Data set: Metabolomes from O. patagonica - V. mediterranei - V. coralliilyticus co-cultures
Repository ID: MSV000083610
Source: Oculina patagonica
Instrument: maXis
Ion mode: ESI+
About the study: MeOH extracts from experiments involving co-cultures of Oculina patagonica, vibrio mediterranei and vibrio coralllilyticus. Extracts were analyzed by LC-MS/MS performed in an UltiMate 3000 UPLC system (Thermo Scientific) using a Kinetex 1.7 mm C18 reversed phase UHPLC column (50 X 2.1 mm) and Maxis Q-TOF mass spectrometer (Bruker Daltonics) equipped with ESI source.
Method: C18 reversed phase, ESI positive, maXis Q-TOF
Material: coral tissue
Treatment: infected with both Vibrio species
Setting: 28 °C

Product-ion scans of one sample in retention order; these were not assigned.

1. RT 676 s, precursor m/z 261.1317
BEGIN PEAKS
99.966 | 96
108.078 | 81
132.053 | 83
161.092 | 75
173.098 | 91
182.070 | 139
193.018 | 116
220.130 | 111
233.897 | 227
242.174 | 101
256.874 | 55
261.131 | 1000
END PEAKS

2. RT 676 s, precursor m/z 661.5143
BEGIN PEAKS
172.991 | 147
184.891 | 147
205.120 | 101
277.177 | 181
278.011 | 161
304.992 | 157
351.182 | 95
355.949 | 169
356.252 | 135
368.984 | 115
375.231 | 145
393.192 | 163
393.239 | 1000
394.252 | 137
395.262 | 109
419.062 | 171
421.167 | 105
455.217 | 159
481.219 | 155
482.033 | 113
493.863 | 163
519.308 | 109
526.970 | 139
534.003 | 141
554.227 | 169
618.558 | 151
658.994 | 200
661.522 | 228
END PEAKS

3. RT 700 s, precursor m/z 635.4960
BEGIN PEAKS
381.166 | 47
393.237 | 1000
394.240 | 181
635.501 | 133
END PEAKS

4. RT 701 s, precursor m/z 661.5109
BEGIN PEAKS
137.066 | 66
175.950 | 48
252.880 | 46
260.236 | 61
281.035 | 79
300.997 | 66
328.190 | 76
348.008 | 52
356.133 | 41
361.127 | 45
373.028 | 55
393.237 | 1000
394.243 | 440
395.234 | 78
396.662 | 49
453.026 | 96
560.496 | 73
566.453 | 48
579.991 | 45
595.494 | 42
603.128 | 84
661.509 | 256
END PEAKS

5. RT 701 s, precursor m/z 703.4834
BEGIN PEAKS
129.991 | 90
143.081 | 104
158.959 | 72
159.069 | 87
178.981 | 91
226.952 | 81
229.079 | 104
265.964 | 138
295.091 | 78
299.121 | 84
339.252 | 111
339.288 | 163
340.293 | 121
347.027 | 87
373.166 | 97
385.259 | 141
393.239 | 1000
394.238 | 199
395.248 | 149
406.199 | 79
425.190 | 86
448.211 | 72
562.969 | 75
635.490 | 636
636.430 | 117
636.499 | 302
637.432 | 212
701.554 | 253
END PEAKS

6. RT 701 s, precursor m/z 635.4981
BEGIN PEAKS
226.951 | 46
393.240 | 1000
394.189 | 41
394.244 | 217
395.245 | 197
632.384 | 50
635.494 | 118
END PEAKS

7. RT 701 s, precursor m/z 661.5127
BEGIN PEAKS
106.968 | 49
111.097 | 89
136.062 | 62
148.979 | 58
221.984 | 55
230.918 | 52
238.953 | 43
242.915 | 61
249.920 | 50
273.015 | 45
294.232 | 70
294.936 | 41
313.240 | 46
336.989 | 51
340.910 | 68
349.188 | 53
349.282 | 57
385.218 | 60
393.239 | 1000
394.244 | 142
395.254 | 192
432.215 | 49
492.291 | 47
540.472 | 56
598.206 | 53
658.984 | 51
659.500 | 46
661.509 | 112
END PEAKS

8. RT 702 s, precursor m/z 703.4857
BEGIN PEAKS
158.960 | 136
226.911 | 64
226.952 | 109
227.994 | 78
242.903 | 73
243.912 | 63
271.115 | 89
273.152 | 72
301.144 | 82
339.291 | 150
363.283 | 71
381.169 | 163
385.268 | 74
393.239 | 1000
393.394 | 61
394.237 | 305
395.269 | 61
432.065 | 61
448.224 | 67
449.258 | 64
473.121 | 76
624.964 | 65
635.504 | 390
636.421 | 175
636.496 | 142
637.518 | 64
690.158 | 65
701.566 | 198
END PEAKS

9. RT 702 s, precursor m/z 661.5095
BEGIN PEAKS
123.041 | 45
136.060 | 51
141.954 | 43
158.966 | 61
317.059 | 45
393.239 | 1000
394.244 | 276
395.233 | 55
395.271 | 76
423.133 | 55
600.923 | 48
661.510 | 231
END PEAKS

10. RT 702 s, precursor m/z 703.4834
BEGIN PEAKS
105.073 | 59
173.080 | 67
174.991 | 52
196.975 | 54
226.950 | 102
227.959 | 61
273.087 | 53
291.183 | 61
294.928 | 44
306.248 | 60
339.282 | 76
393.235 | 1000
394.242 | 108
395.250 | 90
451.243 | 51
459.011 | 49
505.470 | 53
535.365 | 47
567.195 | 49
633.553 | 44
635.496 | 350
636.429 | 47
636.495 | 102
636.549 | 58
637.410 | 111
638.416 | 53
643.507 | 67
701.548 | 61
END PEAKS

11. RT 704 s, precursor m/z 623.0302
BEGIN PEAKS
124.003 | 200
125.989 | 149
159.027 | 216
161.012 | 153
179.032 | 151
181.956 | 167
210.960 | 159
226.944 | 173
245.932 | 151
282.978 | 163
287.942 | 208
287.965 | 186
289.945 | 250
291.006 | 147
291.942 | 278
339.161 | 155
349.955 | 167
353.995 | 161
455.984 | 212
457.980 | 232
475.992 | 228
477.988 | 452
515.269 | 165
540.005 | 1000
541.012 | 440
557.921 | 210
558.016 | 389
564.993 | 155
END PEAKS

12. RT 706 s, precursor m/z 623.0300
BEGIN PEAKS
132.989 | 385
148.949 | 135
199.040 | 182
203.964 | 186
245.980 | 161
250.914 | 154
287.956 | 150
316.083 | 127
334.209 | 209
351.953 | 161
354.947 | 186
376.060 | 159
383.142 | 144
394.002 | 152
413.987 | 288
416.287 | 137
428.257 | 171
455.994 | 344
476.069 | 159
477.985 | 408
533.961 | 139
540.007 | 899
541.041 | 158
544.025 | 133
558.025 | 459
581.349 | 129
621.115 | 137
623.028 | 1000
END PEAKS

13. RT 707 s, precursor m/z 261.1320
BEGIN PEAKS
191.026 | 113
261.128 | 1000
END PEAKS

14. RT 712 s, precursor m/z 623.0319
BEGIN PEAKS
125.993 | 179
137.067 | 253
163.002 | 170
267.945 | 206
269.935 | 165
291.930 | 170
308.939 | 222
309.128 | 162
311.997 | 250
313.060 | 242
318.998 | 217
351.290 | 258
371.969 | 206
372.972 | 198
423.125 | 170
455.988 | 190
476.997 | 239
477.985 | 404
536.231 | 170
540.011 | 657
553.016 | 195
555.391 | 187
557.033 | 225
558.023 | 415
619.362 | 283
619.404 | 165
621.413 | 278
623.029 | 1000
END PEAKS

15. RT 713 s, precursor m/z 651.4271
BEGIN PEAKS
199.036 | 120
223.990 | 109
226.952 | 125
240.870 | 105
252.970 | 120
255.932 | 95
260.171 | 156
265.968 | 135
266.184 | 113
307.936 | 98
379.033 | 136
380.007 | 133
382.030 | 104
391.190 | 96
395.180 | 1000
396.190 | 222
429.001 | 107
451.178 | 116
512.998 | 96
515.006 | 129
519.215 | 129
545.325 | 91
567.163 | 115
589.452 | 93
591.380 | 155
608.977 | 95
649.523 | 122
651.427 | 760
END PEAKS

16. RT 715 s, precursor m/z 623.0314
BEGIN PEAKS
161.030 | 162
173.079 | 190
189.049 | 234
209.005 | 214
212.917 | 237
226.017 | 157
257.247 | 165
267.936 | 190
287.957 | 259
290.038 | 155
307.018 | 192
331.978 | 222
371.966 | 165
382.933 | 157
383.027 | 190
393.970 | 264
395.967 | 187
413.973 | 391
455.987 | 284
476.000 | 312
477.992 | 349
478.065 | 162
505.792 | 180
540.004 | 1000
558.015 | 356
619.392 | 229
621.407 | 202
623.034 | 922
END PEAKS

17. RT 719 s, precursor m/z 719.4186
BEGIN PEAKS
191.173 | 70
226.951 | 58
235.895 | 74
260.164 | 76
379.913 | 58
383.076 | 58
395.183 | 263
396.198 | 94
397.202 | 75
422.213 | 60
433.025 | 64
434.235 | 68
445.973 | 72
448.980 | 61
449.194 | 74
459.990 | 60
532.160 | 58
592.978 | 70
617.019 | 78
625.522 | 82
650.428 | 75
651.423 | 1000
652.422 | 267
652.542 | 80
653.415 | 133
654.564 | 61
655.055 | 57
659.480 | 73
END PEAKS

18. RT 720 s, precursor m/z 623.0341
BEGIN PEAKS
135.119 | 235
158.967 | 251
198.087 | 220
204.977 | 257
226.938 | 278
262.259 | 193
283.100 | 199
291.890 | 220
291.951 | 232
318.972 | 377
333.958 | 656
349.992 | 242
351.969 | 344
393.964 | 284
441.278 | 284
451.227 | 199
475.728 | 217
475.997 | 356
477.020 | 329
477.990 | 707
478.973 | 214
496.013 | 205
540.001 | 990
558.024 | 716
602.036 | 214
603.048 | 296
621.410 | 220
623.031 | 1000
END PEAKS

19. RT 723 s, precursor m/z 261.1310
BEGIN PEAKS
122.084 | 87
126.131 | 79
159.093 | 87
161.096 | 92
220.868 | 134
243.159 | 103
261.132 | 1000
END PEAKS

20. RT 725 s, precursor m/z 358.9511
BEGIN PEAKS
115.955 | 815
151.982 | 565
156.987 | 676
161.019 | 750
212.991 | 445
234.068 | 500
240.985 | 611
245.066 | 565
271.147 | 750
290.958 | 1000
316.994 | 491
END PEAKS

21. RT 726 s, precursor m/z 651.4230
BEGIN PEAKS
140.973 | 61
158.966 | 68
184.979 | 66
217.029 | 76
220.117 | 55
226.945 | 51
244.995 | 59
287.165 | 62
297.281 | 47
321.186 | 88
337.121 | 69
364.185 | 56
376.977 | 50
377.175 | 56
381.261 | 46
395.187 | 663
396.196 | 89
418.118 | 57
427.060 | 62
451.251 | 90
451.361 | 48
458.348 | 72
584.226 | 53
648.415 | 95
648.466 | 69
649.375 | 64
649.421 | 53
651.429 | 1000
END PEAKS

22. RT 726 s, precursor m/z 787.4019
BEGIN PEAKS
142.938 | 109
158.962 | 283
176.064 | 105
181.966 | 105
226.947 | 188
296.858 | 140
297.140 | 92
313.046 | 97
319.000 | 148
325.134 | 105
363.045 | 102
395.186 | 342
398.193 | 99
434.229 | 113
455.208 | 112
471.058 | 99
473.260 | 97
499.122 | 148
528.985 | 112
650.467 | 94
651.423 | 1000
652.444 | 270
655.191 | 93
674.392 | 97
717.573 | 116
720.398 | 102
764.540 | 141
785.513 | 281
END PEAKS

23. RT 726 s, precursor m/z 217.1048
BEGIN PEAKS
173.101 | 132
175.102 | 103
186.106 | 126
217.107 | 1000
END PEAKS

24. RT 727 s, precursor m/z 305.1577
BEGIN PEAKS
109.083 | 156
169.044 | 123
172.025 | 126
215.883 | 81
227.135 | 180
243.223 | 132
256.990 | 140
263.143 | 54
290.200 | 102
303.149 | 130
305.154 | 1000
END PEAKS

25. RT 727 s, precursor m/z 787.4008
BEGIN PEAKS
117.952 | 193
159.966 | 118
162.997 | 97
178.116 | 158
226.957 | 124
237.091 | 126
308.990 | 121
311.938 | 128
329.073 | 123
395.188 | 202
436.218 | 247
454.213 | 173
465.212 | 123
484.994 | 126
515.844 | 123
525.053 | 118
583.427 | 145
585.136 | 114
619.384 | 104
640.403 | 140
651.101 | 145
651.426 | 1000
652.417 | 393
653.432 | 163
681.037 | 106
717.099 | 140
732.492 | 124
764.850 | 150
END PEAKS

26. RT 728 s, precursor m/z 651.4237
BEGIN PEAKS
156.987 | 43
167.011 | 68
173.074 | 54
203.061 | 63
222.980 | 70
227.958 | 86
234.054 | 54
278.183 | 46
291.911 | 44
315.200 | 40
339.109 | 76
339.156 | 74
362.933 | 51
372.160 | 60
395.182 | 892
396.184 | 176
397.191 | 57
403.853 | 56
419.084 | 71
446.897 | 51
465.288 | 40
533.482 | 57
535.084 | 55
587.033 | 40
649.357 | 74
649.400 | 60
649.501 | 81
651.418 | 1000
END PEAKS

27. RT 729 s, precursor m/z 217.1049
BEGIN PEAKS
120.054 | 139
121.075 | 50
125.073 | 167
147.053 | 114
188.094 | 92
217.105 | 1000
END PEAKS

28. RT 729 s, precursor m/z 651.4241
BEGIN PEAKS
176.069 | 107
178.018 | 53
182.894 | 38
237.110 | 38
254.933 | 44
299.195 | 56
309.966 | 43
323.052 | 55
335.762 | 35
391.270 | 65
395.182 | 866
395.281 | 46
396.177 | 133
405.096 | 66
416.296 | 37
418.986 | 51
433.955 | 59
451.267 | 49
474.325 | 50
515.059 | 61
568.915 | 35
647.435 | 42
649.410 | 95
651.421 | 1000
END PEAKS

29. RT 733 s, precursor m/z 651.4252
BEGIN PEAKS
395.184 | 1000
396.190 | 157
397.190 | 63
648.427 | 46
649.411 | 73
651.426 | 589
END PEAKS

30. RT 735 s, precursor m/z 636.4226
BEGIN PEAKS
126.024 | 101
218.205 | 112
247.846 | 123
269.059 | 138
307.902 | 170
308.035 | 91
341.037 | 75
352.803 | 63
366.266 | 179
374.948 | 133
381.166 | 414
382.183 | 138
385.257 | 119
393.166 | 49
405.149 | 122
408.208 | 122
428.992 | 65
438.214 | 97
451.245 | 83
552.118 | 88
552.716 | 52
577.062 | 65
589.640 | 96
636.415 | 1000
END PEAKS
